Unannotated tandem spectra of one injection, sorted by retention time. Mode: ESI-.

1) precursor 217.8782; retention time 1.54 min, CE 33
217.878/123, 203.087/192, 202.079/469, 176.036/699, 175.996/104, 175.028/49, 174.994/52, 174.020/43, 171.885/999, 158.948/150, 148.041/100, 125.893/555, 114.958/205, 61.988/395, 60.017/172, 59.014/512

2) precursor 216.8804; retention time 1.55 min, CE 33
216.881/46, 202.079/61, 174.992/312, 61.988/88, 59.014/999

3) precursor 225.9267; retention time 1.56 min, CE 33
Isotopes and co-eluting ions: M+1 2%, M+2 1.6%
225.927/766, 203.087/83, 202.079/174, 181.962/79, 61.988/999, 59.014/146

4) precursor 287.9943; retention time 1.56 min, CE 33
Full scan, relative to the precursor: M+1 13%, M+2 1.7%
287.995/274, 227.973/94, 203.974/61, 203.086/134, 202.079/313, 59.014/999

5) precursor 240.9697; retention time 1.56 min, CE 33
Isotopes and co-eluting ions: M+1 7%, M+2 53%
240.970/390, 203.086/135, 202.079/266, 197.155/72, 196.980/51, 61.988/279, 59.014/999

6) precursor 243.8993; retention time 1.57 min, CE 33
243.899/710, 202.079/57, 197.906/263, 61.988/999

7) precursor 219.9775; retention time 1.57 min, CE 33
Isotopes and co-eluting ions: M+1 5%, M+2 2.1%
219.978/225, 203.086/83, 202.079/188, 173.882/140, 160.943/59, 127.889/66, 116.953/47, 61.988/999, 59.014/48

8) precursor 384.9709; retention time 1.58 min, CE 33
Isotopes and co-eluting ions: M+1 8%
203.087/544, 202.101/76, 202.079/999, 168.989/674, 146.966/57, 121.030/119, 61.988/127, 59.014/62

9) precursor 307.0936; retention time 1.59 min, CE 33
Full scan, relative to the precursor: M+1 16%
307.093/999, 265.083/59, 264.076/758, 246.063/74, 217.039/54, 203.086/304, 202.079/661, 192.030/432, 188.035/170, 164.036/38, 59.014/41

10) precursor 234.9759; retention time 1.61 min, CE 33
234.976/447, 203.087/75, 202.079/155, 190.986/66, 175.962/58, 131.973/41, 59.014/999

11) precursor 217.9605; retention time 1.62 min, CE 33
217.962/434, 203.087/477, 202.079/970, 176.035/792, 175.996/154, 175.028/54, 174.993/101, 174.020/77, 173.971/98, 171.885/702, 158.947/296, 148.040/134, 125.892/452, 114.957/399, 61.988/353, 60.017/430, 59.014/999

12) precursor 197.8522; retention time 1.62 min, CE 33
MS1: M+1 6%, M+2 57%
197.852/273, 61.988/999

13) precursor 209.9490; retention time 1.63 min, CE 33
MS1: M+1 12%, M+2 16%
209.949/999, 203.086/128, 202.079/290, 61.988/962

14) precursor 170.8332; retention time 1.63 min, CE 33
170.833/999, 169.041/30, 156.033/54, 144.046/583, 127.113/30, 79.957/23, 61.988/25

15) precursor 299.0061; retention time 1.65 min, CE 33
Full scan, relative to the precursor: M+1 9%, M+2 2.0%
217.003/999, 203.086/217, 202.079/433, 174.992/174, 59.014/450

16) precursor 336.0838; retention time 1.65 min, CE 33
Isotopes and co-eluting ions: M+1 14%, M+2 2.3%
336.084/522, 294.073/999, 259.060/61, 205.025/297, 203.086/250, 202.079/507, 188.035/72

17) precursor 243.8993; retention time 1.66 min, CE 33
243.899/827, 202.079/77, 197.906/213, 61.988/999

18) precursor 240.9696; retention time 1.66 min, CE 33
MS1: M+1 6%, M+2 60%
240.970/262, 203.087/86, 202.079/190, 197.155/43, 196.980/52, 61.988/112, 59.014/999

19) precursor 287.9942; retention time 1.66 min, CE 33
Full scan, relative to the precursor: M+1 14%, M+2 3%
287.995/317, 227.973/81, 203.973/78, 203.087/189, 202.079/381, 59.014/999

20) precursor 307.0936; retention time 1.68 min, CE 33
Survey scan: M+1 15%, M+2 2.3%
307.093/999, 265.082/30, 264.075/733, 246.063/88, 218.046/46, 217.038/52, 203.086/304, 202.079/600, 192.051/32, 192.030/406, 188.035/208

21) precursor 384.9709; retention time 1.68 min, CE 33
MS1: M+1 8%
203.087/400, 202.079/999, 168.989/301, 61.988/63, 59.014/48

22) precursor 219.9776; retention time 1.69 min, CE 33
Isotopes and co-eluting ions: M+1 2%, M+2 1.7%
219.978/231, 203.087/101, 202.079/251, 173.882/82, 160.943/47, 127.889/57, 116.953/57, 61.988/999, 59.014/57

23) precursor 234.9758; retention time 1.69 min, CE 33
234.976/321, 202.079/61, 190.986/47, 175.963/61, 131.973/46, 59.014/999

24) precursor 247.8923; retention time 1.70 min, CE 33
247.892/727, 203.087/297, 202.079/568, 201.899/244, 61.988/999

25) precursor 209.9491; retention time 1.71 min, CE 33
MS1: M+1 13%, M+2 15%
209.949/921, 203.086/77, 202.079/175, 61.988/999

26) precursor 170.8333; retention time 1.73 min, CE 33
170.833/999, 156.033/22, 144.046/324, 127.112/35, 126.854/24, 124.059/22, 61.988/26, 57.946/19

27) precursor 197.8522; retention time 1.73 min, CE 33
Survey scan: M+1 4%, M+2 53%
197.852/239, 61.988/999

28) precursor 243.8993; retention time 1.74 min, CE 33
243.899/737, 202.079/71, 197.906/224, 61.988/999

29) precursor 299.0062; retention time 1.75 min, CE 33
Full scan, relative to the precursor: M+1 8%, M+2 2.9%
217.003/999, 203.087/144, 202.079/347, 174.992/170, 59.014/457

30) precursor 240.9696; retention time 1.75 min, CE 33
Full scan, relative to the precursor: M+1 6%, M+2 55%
240.970/114, 203.087/75, 202.079/167, 61.988/130, 59.014/999

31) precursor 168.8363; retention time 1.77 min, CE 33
168.836/999, 97.066/55

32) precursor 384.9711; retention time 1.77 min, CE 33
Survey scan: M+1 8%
384.970/50, 203.087/485, 202.079/999, 174.955/45, 168.989/528, 61.988/41, 59.014/65

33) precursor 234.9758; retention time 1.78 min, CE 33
234.976/221, 203.086/41, 202.079/82, 175.963/52, 131.972/49, 59.014/999

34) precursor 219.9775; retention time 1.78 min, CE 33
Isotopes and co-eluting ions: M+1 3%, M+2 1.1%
219.978/247, 203.086/81, 202.079/215, 173.882/80, 160.942/59, 116.953/69, 61.988/999, 59.014/73

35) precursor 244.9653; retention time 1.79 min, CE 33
244.966/268, 203.087/192, 202.079/407, 198.904/999, 152.911/370, 106.918/497, 61.988/498, 59.014/965

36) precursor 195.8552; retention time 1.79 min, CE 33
195.855/292, 61.988/999

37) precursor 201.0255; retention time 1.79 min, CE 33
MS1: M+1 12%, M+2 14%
201.025/687, 159.015/51, 157.036/44, 141.932/44, 61.988/52, 59.014/999

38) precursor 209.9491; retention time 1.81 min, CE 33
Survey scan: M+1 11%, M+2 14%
209.949/999, 203.086/129, 202.079/229, 84.991/50, 61.988/977

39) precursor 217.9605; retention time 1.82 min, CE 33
217.962/577, 203.086/284, 202.079/616, 176.035/350, 175.996/264, 174.992/99, 173.971/97, 171.885/812, 158.947/415, 148.041/46, 125.893/378, 114.958/347, 61.988/325, 60.017/378, 59.014/999

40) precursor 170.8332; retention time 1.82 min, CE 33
170.833/999, 144.045/186, 127.112/24, 66.010/26, 61.988/34

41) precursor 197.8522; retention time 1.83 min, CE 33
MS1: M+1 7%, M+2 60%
197.852/287, 61.988/999

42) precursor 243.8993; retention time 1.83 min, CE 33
243.899/725, 202.079/58, 197.906/244, 61.988/999

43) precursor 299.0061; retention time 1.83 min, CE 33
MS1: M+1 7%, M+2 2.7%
217.003/999, 203.087/134, 202.079/262, 174.992/147, 59.014/422

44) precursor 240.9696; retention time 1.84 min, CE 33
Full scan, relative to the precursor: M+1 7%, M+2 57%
240.970/293, 203.087/44, 202.079/103, 196.980/49, 61.988/112, 59.014/999

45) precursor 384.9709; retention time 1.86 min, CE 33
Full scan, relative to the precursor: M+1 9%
203.086/490, 202.079/999, 168.990/325, 61.988/69, 59.014/56

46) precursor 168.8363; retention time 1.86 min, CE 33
168.836/999, 99.002/35, 98.087/30, 97.066/79

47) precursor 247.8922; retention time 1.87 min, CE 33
247.893/497, 205.886/42, 203.086/495, 202.079/999, 201.900/233, 61.988/927

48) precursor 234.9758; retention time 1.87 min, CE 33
234.976/202, 203.086/49, 202.079/101, 175.962/59, 131.973/58, 59.014/999

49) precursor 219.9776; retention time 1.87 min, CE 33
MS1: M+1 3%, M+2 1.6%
219.978/320, 203.087/187, 202.079/334, 173.882/125, 160.943/73, 127.889/49, 116.953/64, 61.988/999, 59.014/50

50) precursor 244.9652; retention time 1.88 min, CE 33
244.965/290, 203.086/206, 203.048/118, 202.079/419, 200.975/64, 198.904/999, 152.911/288, 106.919/264, 61.988/360, 59.014/712

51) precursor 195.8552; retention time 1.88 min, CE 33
195.855/302, 61.988/999

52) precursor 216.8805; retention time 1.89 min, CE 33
202.079/80, 174.992/315, 61.988/53, 59.014/999

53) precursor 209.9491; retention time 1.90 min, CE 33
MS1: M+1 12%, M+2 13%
209.949/884, 203.087/98, 202.079/235, 84.991/53, 61.988/999

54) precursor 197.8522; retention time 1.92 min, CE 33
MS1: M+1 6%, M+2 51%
197.852/281, 61.988/999

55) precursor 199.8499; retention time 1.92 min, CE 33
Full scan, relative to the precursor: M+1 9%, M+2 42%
199.850/305, 155.920/47, 61.988/999

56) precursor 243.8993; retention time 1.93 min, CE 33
243.899/741, 202.079/66, 197.906/268, 61.988/999, 59.014/40

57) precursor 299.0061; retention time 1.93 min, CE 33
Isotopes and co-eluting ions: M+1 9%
217.003/999, 203.087/137, 202.079/305, 174.993/158, 59.014/464

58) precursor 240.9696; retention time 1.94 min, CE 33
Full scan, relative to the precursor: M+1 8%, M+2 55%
240.970/297, 203.087/46, 202.079/89, 196.980/53, 61.988/90, 59.014/999

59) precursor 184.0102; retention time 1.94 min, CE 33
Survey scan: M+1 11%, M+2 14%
184.010/999, 137.915/80, 90.090/50

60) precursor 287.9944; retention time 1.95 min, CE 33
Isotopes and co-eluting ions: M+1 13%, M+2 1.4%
287.995/283, 227.973/93, 203.973/67, 203.087/145, 202.079/341, 59.014/999

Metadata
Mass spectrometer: Thermo Orbitrap Exploris 120
Preparation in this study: 25 mg colon homogenized in cold 80% methanol, dried, reconstituted; HILIC (BEH Amide) LC on Orbitrap Exploris 120, negative ESI, m/z 70-1050; pooled QC injected every 10 runs.
Run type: pooled QC
Sample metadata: material: Colon; chromatography: HILIC; ACQUITY UPLC BEH Amide (150 x 2.1 mm, 1.7 μm)
Dataset: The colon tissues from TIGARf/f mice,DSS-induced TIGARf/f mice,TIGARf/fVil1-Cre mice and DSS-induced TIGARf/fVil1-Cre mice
